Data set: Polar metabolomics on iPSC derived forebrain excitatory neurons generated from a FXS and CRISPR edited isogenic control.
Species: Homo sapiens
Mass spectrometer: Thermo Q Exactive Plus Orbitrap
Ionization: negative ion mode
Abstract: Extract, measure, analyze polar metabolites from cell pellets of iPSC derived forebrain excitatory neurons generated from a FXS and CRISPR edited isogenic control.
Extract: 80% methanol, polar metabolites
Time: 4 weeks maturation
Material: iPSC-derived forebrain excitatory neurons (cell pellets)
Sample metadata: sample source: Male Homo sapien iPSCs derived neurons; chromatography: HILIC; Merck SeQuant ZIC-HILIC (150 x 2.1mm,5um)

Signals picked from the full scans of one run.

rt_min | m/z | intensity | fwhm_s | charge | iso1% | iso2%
2.00 | 275.166 | 8.8e4 | 11 | - | - | -
2.00 | 251.202 | 7.3e4 | 9 | - | - | -
2.00 | 267.233 | 5.4e4 | 13 | - | - | -
2.00 | 263.165 | 5.0e4 | 9 | - | - | -
2.00 | 325.202 | 4.9e4 | 11 | - | - | -
2.00 | 399.158 | 4.7e4 | 11 | - | - | -
2.00 | 309.207 | 4.0e4 | 9 | - | - | -
2.00 | 257.175 | 3.9e4 | 7 | - | - | -
2.00 | 283.147 | 3.5e4 | 7 | - | - | -
2.00 | 350.306 | 3.5e4 | 9 | - | - | -
2.00 | 619.434 | 3.5e4 | 9 | - | - | -
2.02 | 673.482 | 2.4e5 | 22 | - | - | -
2.02 | 249.186 | 2.3e5 | 10 | 1 | 16 | -
2.02 | 303.233 | 2.3e5 | 18 | 1 | 26 | -
2.02 | 671.467 | 1.9e5 | 17 | - | - | -
2.02 | 225.186 | 1.4e5 | 10 | - | - | -
2.02 | 307.192 | 1.3e5 | 7 | - | - | -
2.02 | 233.155 | 1.2e5 | 11 | - | - | -
2.02 | 744.555 | 9.8e4 | 13 | - | - | -
2.02 | 206.163 | 7.3e4 | 7 | - | - | -
2.02 | 291.161 | 6.7e4 | 11 | - | - | -
2.02 | 229.181 | 6.3e4 | 7 | - | - | -
2.02 | 211.098 | 6.2e4 | 10 | - | - | -
2.02 | 297.207 | 5.2e4 | 11 | - | - | -
2.02 | 327.218 | 4.9e4 | 18 | - | - | -
2.02 | 329.249 | 4.1e4 | 13 | - | - | -
2.03 | 385.179 | 2.6e5 | 9 | 1 | 27 | -
2.03 | 309.171 | 2.0e5 | 10 | 1 | 23 | -
2.03 | 556.305 | 1.1e5 | 14 | - | - | -
2.03 | 282.281 | 7.7e4 | 11 | - | - | -
2.03 | 250.158 | 7.2e4 | 6 | - | - | -
2.03 | 643.435 | 7.2e4 | 7 | - | - | -
2.03 | 357.150 | 6.5e4 | 9 | - | - | -
2.03 | 352.322 | 5.7e4 | 7 | - | - | -
2.03 | 356.172 | 5.5e4 | 9 | - | - | -
2.03 | 341.234 | 5.2e4 | 4 | - | - | -
2.03 | 669.450 | 4.8e4 | 11 | - | - | -
2.05 | 121.029 | 2.0e5 | 42 | - | - | -
2.05 | 263.142 | 1.6e5 | 7 | - | - | -
2.05 | 313.239 | 1.6e5 | 16 | - | - | -
2.05 | 221.154 | 1.5e5 | 23 | - | - | -
2.05 | 195.138 | 1.5e5 | 16 | - | - | -
2.05 | 241.144 | 1.2e5 | 22 | - | - | -
2.05 | 78.957 | 9.1e4 | 11 | - | - | -
2.05 | 106.980 | 8.3e4 | 6 | - | - | -
2.05 | 285.134 | 7.3e4 | 10 | - | - | -
2.05 | 778.575 | 7.0e4 | 6 | - | - | -
2.05 | 299.223 | 6.3e4 | 11 | - | - | -
2.05 | 267.197 | 6.3e4 | 9 | - | - | -
2.05 | 295.155 | 5.7e4 | 13 | - | - | -
2.05 | 226.085 | 5.5e4 | 10 | - | - | -
2.05 | 247.170 | 5.5e4 | 10 | - | - | -
2.05 | 528.274 | 1.4e5 | 13 | - | - | -
2.05 | 283.192 | 1.3e5 | 11 | - | - | -
2.05 | 299.202 | 8.2e4 | 11 | - | - | -
2.05 | 311.150 | 7.4e4 | 13 | - | - | -
2.05 | 224.057 | 6.3e4 | 4 | - | - | -
2.05 | 236.105 | 6.0e4 | 10 | - | - | -
2.05 | 270.111 | 4.9e4 | 4 | - | - | -
2.05 | 254.105 | 4.4e4 | 10 | - | - | -
2.05 | 373.187 | 4.4e4 | 6 | - | - | -
2.05 | 558.320 | 4.3e4 | 7 | - | - | -
2.05 | 279.100 | 3.9e4 | 6 | - | - | -
2.07 | 197.154 | 2.4e5 | 11 | - | - | -
2.07 | 283.155 | 2.0e5 | 8 | - | - | -
2.07 | 385.166 | 1.9e5 | 10 | 1 | 20 | -
2.07 | 265.158 | 1.6e5 | 7 | - | - | -
2.07 | 207.139 | 1.6e5 | 18 | - | - | -
2.07 | 255.197 | 1.6e5 | 11 | - | - | -
2.07 | 311.223 | 1.5e5 | 10 | - | - | -
2.07 | 255.124 | 1.1e5 | 13 | - | - | -
2.07 | 257.212 | 1.1e5 | 13 | - | - | -
2.07 | 241.072 | 1.1e5 | 10 | - | - | -
2.07 | 197.083 | 1.1e5 | 13 | - | - | -
2.07 | 102.055 | 8.9e4 | 14 | - | - | -
2.07 | 239.165 | 7.3e4 | 14 | - | - | -
2.07 | 151.075 | 7.2e4 | 9 | - | - | -
2.07 | 281.176 | 6.6e4 | 7 | - | - | -
2.07 | 238.073 | 5.7e4 | 27 | - | - | -
2.07 | 233.118 | 5.4e4 | 5 | - | - | -
2.07 | 343.213 | 5.2e4 | 6 | - | - | -
2.07 | 241.121 | 4.9e4 | 4 | - | - | -
2.07 | 229.072 | 4.9e4 | 4 | - | - | -
2.07 | 301.218 | 4.7e4 | 6 | - | - | -
2.07 | 297.171 | 4.5e4 | 9 | - | - | -
2.07 | 285.207 | 1.5e5 | 14 | - | - | -
2.07 | 251.129 | 1.3e5 | 12 | - | - | -
2.07 | 241.181 | 1.2e5 | 11 | - | - | -
2.07 | 251.165 | 6.5e4 | 10 | - | - | -
2.07 | 362.173 | 6.1e4 | 9 | - | - | -
2.07 | 329.234 | 5.3e4 | 10 | - | - | -
2.07 | 299.186 | 4.1e4 | 6 | - | - | -
2.09 | 161.060 | 2.7e5 | 13 | - | - | -
2.09 | 211.133 | 2.6e5 | 11 | - | - | -
2.09 | 554.326 | 1.6e5 | 11 | 1 | 42 | -
2.09 | 183.138 | 1.4e5 | 13 | - | - | -
2.09 | 235.134 | 1.2e5 | 13 | - | - | -
2.09 | 764.565 | 1.1e5 | 20 | - | - | -
2.09 | 267.160 | 9.8e4 | 11 | - | - | -
2.09 | 401.088 | 8.9e4 | 10 | - | - | -
